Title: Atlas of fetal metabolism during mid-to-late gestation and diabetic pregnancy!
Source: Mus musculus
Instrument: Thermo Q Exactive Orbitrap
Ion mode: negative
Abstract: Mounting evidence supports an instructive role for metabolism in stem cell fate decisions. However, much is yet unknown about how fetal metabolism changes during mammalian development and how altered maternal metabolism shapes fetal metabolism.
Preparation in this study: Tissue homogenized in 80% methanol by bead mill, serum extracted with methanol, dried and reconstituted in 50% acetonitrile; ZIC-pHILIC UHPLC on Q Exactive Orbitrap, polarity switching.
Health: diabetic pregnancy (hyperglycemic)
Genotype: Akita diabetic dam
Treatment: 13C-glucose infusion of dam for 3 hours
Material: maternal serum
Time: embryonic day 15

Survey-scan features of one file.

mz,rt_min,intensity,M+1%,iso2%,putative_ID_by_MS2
92.0327,4.21,4.4e7,0,1,
135.0645,4.21,3.4e6,5,1,
90.0261,4.26,2.3e7,6,2,
187.0402,4.26,5.7e6,20,11,
89.0454,4.26,2.6e6,11,6,
89.0006,4.26,2.0e6,-,-,
190.0502,4.26,1.9e6,12,5,
89.0198,4.26,1.4e6,9,-,
89.0112,4.26,9.8e5,-,-,
89.0343,4.26,6.7e5,-,-,
89.0280,4.26,6.2e5,11,-,
89.0323,4.32,2.6e6,9,48,
186.0438,4.32,1.4e6,22,82,
89.0176,4.32,7.2e5,9,-,
89.0227,4.37,2.1e8,0,6,
91.0383,4.37,1.5e6,-,-,
189.0557,4.37,6.5e5,16,36,
166.0526,4.42,3.0e6,6,5,
89.0442,4.47,8.8e5,-,-,
130.0855,4.52,2.5e7,6,-,
89.0139,4.52,1.5e6,-,-,
169.0965,4.52,6.6e5,9,-,
89.0227,4.57,9.7e7,0,-,
196.0711,4.57,1.3e6,9,-,
152.0005,4.57,1.1e6,3,5,
116.0335,4.57,8.4e5,4,-,
89.0326,4.63,9.4e5,-,-,
89.0453,4.63,8.1e5,-,-,
128.0336,4.68,3.1e6,10,5,
103.0132,4.68,2.3e6,5,-,
119.0332,4.68,9.2e5,4,-,
166.0526,4.74,2.8e6,-,-,
146.9642,4.84,1.3e6,-,-,
178.0704,4.89,9.1e5,6,-,
155.0080,4.89,8.0e5,-,-,
116.0700,4.89,7.7e5,-,-,
250.0667,4.89,6.4e5,16,11,
148.0421,4.95,4.8e6,4,4,
187.0707,4.95,2.7e6,15,11,
144.0285,5.00,7.4e5,10,5,
146.0442,5.05,2.7e6,5,1,
203.0810,5.16,9.1e6,11,-,
124.9897,5.21,8.7e6,2,4,
221.0651,5.21,1.3e6,-,-,
325.0347,5.31,3.6e6,8,4,
199.0360,5.37,8.2e7,5,1,
399.0805,5.37,3.5e7,11,3,
407.0662,5.37,1.0e6,11,5,
621.1063,5.41,1.0e6,14,5,
89.0228,5.46,6.9e6,-,-,
163.0595,5.46,1.7e6,6,-,
421.0625,5.46,8.8e5,13,3,
391.0629,5.51,3.1e6,13,4,
191.0181,5.56,9.5e6,8,1,
94.9789,5.56,2.4e6,-,-,
116.0700,5.62,1.4e7,5,-,
129.0176,5.62,3.7e6,6,1,
443.1049,5.62,1.3e6,16,4,
243.0608,5.67,1.9e6,9,2,
351.0693,5.67,6.5e5,12,-,
166.0526,5.77,2.5e6,-,-,
151.0244,5.77,1.4e6,5,-,
179.0545,5.87,1.0e6,8,-,
114.0544,5.93,4.1e6,6,1,
131.0445,6.04,2.1e6,4,-,
88.0388,6.04,1.7e6,-,-,
383.1205,6.04,6.9e5,18,-,
180.0650,6.09,7.5e6,10,-,
222.0968,6.30,1.4e6,9,-,
101.0227,6.30,9.6e5,5,-,
166.0526,6.35,1.9e6,-,-,
173.0914,6.35,1.1e6,8,-,
163.0231,6.46,6.5e5,7,-,
335.0478,6.57,1.0e7,10,1,C10H7N8O6-
96.9680,6.57,2.1e6,-,-,
357.0294,6.57,7.2e5,9,-,C10H6N8NaO6-
149.0437,6.63,8.2e5,-,-,
167.0192,6.68,4.6e7,6,-,
135.0281,6.68,8.0e6,-,-,
98.9651,6.68,5.9e6,-,-,
78.9172,6.68,1.1e6,-,-,
246.9458,6.73,4.4e6,5,93,
260.9964,6.73,1.1e6,11,102,
208.9330,6.78,1.6e6,-,-,
360.0281,6.78,1.3e6,19,98,
280.1023,6.84,1.1e7,21,10,
217.0465,6.84,7.1e6,10,45,
80.9152,6.84,2.9e6,-,-,
78.9172,6.84,2.8e6,-,-,
286.1225,6.84,2.4e6,-,-,
236.9614,6.84,2.0e6,4,90,
250.0918,6.84,1.5e6,26,15,
283.1125,6.84,8.8e5,23,28,
223.0668,6.84,8.3e5,-,-,
245.0420,6.84,8.2e5,20,31,
160.0597,6.84,7.7e5,12,20,
96.9681,6.89,2.9e7,1,37,
157.0350,6.89,2.6e7,4,1,
193.0118,6.89,6.1e6,4,34,
308.0972,6.89,2.4e6,15,-,
129.0176,6.89,1.3e6,7,-,
114.0291,6.89,6.6e5,-,-,
118.0493,6.93,1.7e7,4,-,
258.9809,6.93,7.9e6,16,97,
265.0011,6.93,1.7e6,-,-,
203.0658,6.93,1.6e6,-,-,
266.9991,6.93,1.6e6,-,-,
246.0558,6.93,1.4e6,7,40,
215.1144,6.93,1.0e6,16,32,
214.9454,6.93,7.5e5,-,-,
262.9855,6.93,7.1e5,-,-,
92.9263,6.93,7.0e5,-,-,
195.0786,6.98,7.6e5,21,12,
215.0400,6.98,7.1e5,19,-,
195.0393,6.98,6.1e5,-,-,
195.0494,7.03,1.0e8,19,11,
198.0595,7.03,1.0e7,20,13,
201.0695,7.03,8.8e6,-,-,
383.0979,7.03,3.9e6,36,26,
381.0702,7.03,1.4e6,9,-,
375.1125,7.03,1.2e6,36,25,
389.1182,7.03,1.2e6,19,-,
382.1019,7.03,1.1e6,-,-,
399.0925,7.03,9.1e5,36,-,
386.1079,7.03,9.0e5,36,17,
215.1176,7.03,6.7e5,25,50,
165.0387,7.08,6.4e6,7,-,
214.9984,7.08,1.0e6,15,36,
190.0307,7.08,8.7e5,17,-,
154.0605,7.14,1.7e7,6,-,
115.0293,7.14,7.2e5,-,-,
215.0313,7.19,1.5e8,17,34,
221.0514,7.19,3.3e7,-,-,
218.0412,7.19,1.1e7,-,-,
223.0484,7.19,1.1e7,-,-,
219.0351,7.19,4.3e6,-,-,
220.0384,7.19,3.7e6,21,28,
220.0478,7.19,3.1e6,-,-,
282.0638,7.19,1.3e6,20,10,
334.1239,7.19,1.2e6,21,13,
130.0492,7.23,1.4e6,7,-,
215.0205,7.23,1.1e6,-,-,
298.1127,7.23,6.7e5,21,12,
88.0387,7.28,8.3e6,3,2,
130.0604,7.28,5.9e6,4,-,
310.1239,7.28,5.3e6,22,12,
367.1029,7.28,4.7e6,32,22,
307.1131,7.28,2.5e6,31,22,
85.0278,7.28,1.1e6,-,-,
147.0665,7.28,1.0e6,-,-,
316.1438,7.28,1.0e6,-,-,
215.1135,7.28,8.7e5,-,-,
91.0488,7.28,7.5e5,-,-,
359.1177,7.33,7.8e6,34,24,
118.0394,7.33,2.5e6,-,-,
182.0645,7.33,2.1e6,22,-,
373.1232,7.33,2.0e6,20,12,
105.0361,7.33,1.8e6,-,-,
124.0203,7.33,1.3e6,-,-,
366.1069,7.33,1.3e6,-,-,
124.0416,7.33,1.2e6,-,-,
124.0008,7.33,1.0e6,-,-,
432.1269,7.33,9.5e5,33,22,
313.1336,7.33,9.2e5,21,19,
95.0121,7.33,8.6e5,15,9,
124.0056,7.38,1.5e8,2,4,
179.0544,7.38,2.8e7,16,9,
89.0228,7.38,1.9e7,8,5,
304.0692,7.38,1.6e7,18,10,
113.0227,7.38,1.2e7,15,9,
101.0227,7.38,9.2e6,15,4,
185.0745,7.38,6.5e6,-,-,
71.0122,7.38,6.4e6,9,6,
161.0438,7.38,6.1e6,16,10,
143.0332,7.38,4.1e6,16,26,
249.0206,7.38,4.0e6,3,9,
365.1376,7.38,3.6e6,18,13,
310.0893,7.38,3.2e6,-,-,
131.0332,7.38,2.1e6,18,9,
74.0223,7.38,1.7e6,-,-,
362.1277,7.38,1.6e6,36,-,
167.0639,7.38,1.4e6,-,-,
149.0437,7.38,1.3e6,18,10,
307.0793,7.38,1.3e6,20,27,
87.0071,7.38,1.1e6,10,27,
125.0050,7.38,1.0e6,-,-,
79.9553,7.38,8.9e5,-,-,
149.0532,7.38,8.5e5,-,-,
370.1129,7.38,8.4e5,38,22,
214.9952,7.38,8.3e5,-,-,
184.0712,7.38,6.8e5,-,-,
215.0628,7.38,6.6e5,-,-,
119.0332,7.43,7.8e6,15,-,
92.0328,7.43,4.7e6,-,-,
123.0467,7.43,1.7e6,-,-,
124.0218,7.43,1.3e6,-,-,
124.0013,7.43,1.0e6,-,-,
202.0706,7.43,7.2e5,-,-,
145.0804,7.43,6.7e5,16,-,
145.0601,7.48,9.0e7,15,9,
325.1235,7.48,2.3e7,32,22,
331.1436,7.48,4.8e6,15,11,
328.1335,7.48,3.1e6,34,25,
127.0495,7.48,2.4e6,14,9,
123.9908,7.48,1.5e6,-,-,
271.0027,7.48,1.2e6,-,-,
148.0701,7.53,2.4e6,9,-,
128.0335,7.53,1.1e6,15,8,
292.0570,7.53,9.6e5,17,14,
123.9698,7.53,8.2e5,-,-,
145.0779,7.53,7.9e5,14,-,
145.0538,7.53,7.2e5,-,-,
145.0144,7.53,6.9e5,15,-,
165.0176,7.53,6.5e5,-,-,
145.1075,7.53,6.4e5,15,-,
131.0444,7.58,6.6e6,4,-,
311.1080,7.58,1.8e6,22,-,
313.1109,7.58,8.5e5,34,-,
193.0338,7.58,7.7e5,-,-,
188.1023,7.58,6.1e5,-,-,
383.0980,7.63,2.2e6,25,12,
266.0869,7.63,1.5e6,21,11,
293.0976,7.63,6.2e5,24,-,
286.0589,7.68,1.7e7,18,9,
245.0111,7.68,8.4e6,9,4,
215.0657,7.68,6.9e6,8,-,
263.0078,7.68,5.3e6,-,-,
275.0219,7.68,4.9e6,10,5,
132.0284,7.68,4.5e6,3,-,
247.0922,7.68,3.4e6,10,-,
292.0790,7.68,3.0e6,-,-,
289.0689,7.68,1.3e6,20,-,
166.0161,7.68,9.3e5,-,-,
324.0917,7.68,9.0e5,-,-,
273.0061,7.68,7.6e5,11,-,
188.0548,7.72,3.3e6,17,11,
475.0968,7.72,1.0e6,25,13,
509.0907,7.77,4.6e6,26,13,
515.1109,7.77,9.3e5,11,-,
130.9992,7.77,7.4e5,-,-,
163.9853,7.77,6.6e5,-,-,
164.0314,7.82,1.5e6,11,-,
328.9576,7.82,6.4e5,-,-,
494.0465,7.87,7.5e6,39,-,
329.0083,7.87,2.3e6,-,-,
989.1011,7.87,2.0e6,38,17,
329.0124,7.87,1.8e6,-,-,
164.0646,7.87,1.8e6,11,-,
659.5662,7.87,1.4e6,-,-,
328.8735,7.87,1.2e6,-,-,
291.0649,7.87,9.7e5,-,-,
164.0161,7.87,8.7e5,-,-,
824.0831,7.87,8.6e5,-,-,
351.0103,7.87,7.5e5,-,-,
80.1196,7.87,6.9e5,-,-,
328.9473,7.87,6.7e5,-,-,
329.0024,7.87,6.7e5,-,-,
329.0287,7.92,3.4e8,10,2,
164.0098,7.92,2.4e8,11,-,
291.0821,7.92,1.9e8,11,2,
659.0645,7.92,1.8e7,23,6,
721.0649,7.92,1.5e7,26,8,
333.0214,7.92,6.6e6,11,-,
166.0062,7.92,4.9e6,11,-,
651.0758,7.92,2.4e6,54,-,
145.0363,7.92,1.5e6,-,-,
434.0706,7.92,1.3e6,18,-,
165.0078,7.92,1.3e6,15,-,
164.5086,7.92,1.3e6,-,-,
621.1177,7.92,9.8e5,35,-,
73.2305,7.92,8.6e5,-,-,
82.2573,7.92,8.4e5,-,-,
663.0573,7.92,7.2e5,22,-,
816.0943,7.92,6.9e5,94,-,
643.0871,7.97,1.7e7,38,19,
486.0577,7.97,4.2e6,52,-,
705.0875,7.97,1.7e6,40,22,
973.1233,7.97,1.4e6,57,-,
104.0336,7.97,1.3e6,-,-,
329.1925,7.97,8.6e5,78,-,
164.0674,7.97,8.3e5,24,-,
71.4552,7.97,8.2e5,-,-,
156.0003,7.97,7.8e5,19,-,
643.5881,7.97,7.4e5,55,-,
313.1157,7.97,6.6e5,-,-,
313.0514,8.02,1.9e8,22,12,
156.0211,8.02,8.9e7,18,-,
157.0199,8.02,1.1e7,10,-,
627.1097,8.02,8.8e6,47,35,
478.0691,8.02,1.7e6,66,-,
497.0418,8.02,1.6e6,12,-,
957.1460,8.02,8.2e5,60,46,
635.0986,8.02,7.9e5,102,-,
496.0418,8.02,7.4e5,-,-,
248.0172,8.02,6.4e5,-,-,
313.1989,8.07,1.1e6,-,-,
156.0431,8.07,7.1e5,-,-,
156.0721,8.07,6.5e5,-,-,
174.0867,8.18,4.6e6,17,5,
343.9930,8.18,4.6e6,11,2,
174.0391,8.18,3.7e6,8,-,
131.0809,8.18,1.5e6,12,-,
315.0400,8.23,8.7e6,11,2,
286.0014,8.23,9.9e5,10,-,
352.9952,8.28,4.6e6,11,54,
159.0282,8.28,2.2e6,6,-,
356.9906,8.28,1.6e6,10,3,
175.9932,8.28,1.1e6,-,-,
161.0438,8.28,9.6e5,7,-,
176.9916,8.28,6.3e5,16,-,
351.9955,8.33,1.4e6,-,-,
171.0047,8.38,1.1e6,4,-,
274.1033,8.38,9.4e5,24,14,
224.0219,8.38,6.7e5,-,-,
347.9989,8.44,2.9e6,-,-,
383.0448,8.44,1.5e6,17,6,
233.0765,8.44,1.4e6,8,-,
173.0074,8.44,7.5e5,17,8,
172.9963,8.44,6.7e5,6,-,
215.0657,8.44,6.1e5,9,-,
112.0387,8.44,6.0e5,9,5,
191.0181,8.49,1.2e7,9,1,
209.0288,8.49,5.4e6,7,1,
129.0176,8.49,4.9e6,7,2,
347.0013,8.49,2.9e6,-,-,
401.0551,8.49,2.7e6,17,6,
419.0658,8.49,2.0e6,16,7,
348.9962,8.49,1.0e6,12,14,
87.0071,8.49,6.3e5,6,-,
239.0152,8.54,2.5e6,6,9,
147.0282,8.60,1.1e7,10,4,
427.9630,8.60,9.4e5,12,16,
120.0276,8.60,7.1e5,-,-,
117.0176,8.65,1.6e7,16,8,
353.1474,8.65,6.0e5,-,-,
145.0125,8.76,1.1e7,15,14,
101.0227,8.76,2.7e6,-,-,
261.0715,8.76,6.6e5,-,-,
96.9676,8.81,1.9e6,-,-,
193.0338,8.81,8.9e5,15,9,
102.0261,8.81,6.8e5,-,-,
140.0101,8.81,6.2e5,-,-,
242.9897,8.87,6.5e5,-,-,
96.9575,8.98,8.6e5,-,-,
103.0020,8.98,7.4e5,8,-,
96.9679,9.03,6.8e7,0,1,
194.9448,9.03,4.7e7,0,2,
292.9220,9.03,2.4e7,1,2,
176.9342,9.03,1.2e7,-,-,
390.8983,9.03,5.3e6,-,-,
512.8197,9.03,2.7e6,5,4,
488.8745,9.03,1.4e6,-,-,
610.7963,9.03,1.4e6,5,7,
115.0019,9.03,1.1e6,-,-,
414.8437,9.03,7.2e5,6,13,
78.9574,9.08,6.0e6,-,-,
179.0544,9.08,1.5e6,8,-,
412.8800,9.14,7.4e5,-,-,
261.0061,9.14,7.0e5,9,4,
133.0124,9.19,1.2e8,17,8,
115.0020,9.19,9.1e6,11,5,
136.0225,9.19,5.9e6,10,1,
190.0340,9.19,2.5e6,6,-,
230.9896,9.19,1.2e6,17,7,
275.0204,9.19,8.2e5,-,-,
132.9956,9.24,1.2e6,14,7,
133.0071,9.24,9.3e5,14,9,
411.0276,9.40,7.3e5,21,-,
135.0281,9.51,4.0e6,5,1,
207.0131,9.51,2.5e6,7,1,
315.0398,9.56,2.4e6,11,2,
314.0533,9.56,1.1e6,9,-,
425.0786,9.61,1.6e6,-,-,
389.0583,9.67,7.4e6,11,2,
353.0088,9.72,3.6e6,11,6,
291.0694,9.77,1.2e7,-,-,
329.0284,9.77,5.1e6,11,-,
290.9486,9.77,5.0e6,5,-,
164.0098,9.77,3.6e6,10,-,
291.0238,9.77,3.2e6,10,-,
291.0171,9.77,1.8e6,-,-,
176.0000,9.77,1.7e6,-,-,
627.0876,9.77,1.6e6,23,-,
621.1178,9.77,1.5e6,22,-,
114.0543,9.77,1.4e6,-,-,
145.0304,9.77,1.0e6,-,-,
523.0844,9.77,9.9e5,26,-,
222.4828,9.77,7.8e5,14,-,
291.0819,9.82,1.0e9,11,2,
145.0363,9.82,1.4e8,1,-,
583.1710,9.82,4.4e7,23,5,C20H31N4O16-
123.0414,9.82,3.3e7,1,-,
145.5380,9.82,1.5e7,1,-,
143.0808,9.82,5.2e6,7,24,
427.9626,9.82,3.8e6,12,15,
187.0707,9.82,3.6e6,7,-,
203.0657,9.82,3.1e6,7,-,
72.7705,9.82,2.8e6,-,-,
123.5431,9.82,2.7e6,-,-,
247.0921,9.82,1.6e6,7,-,
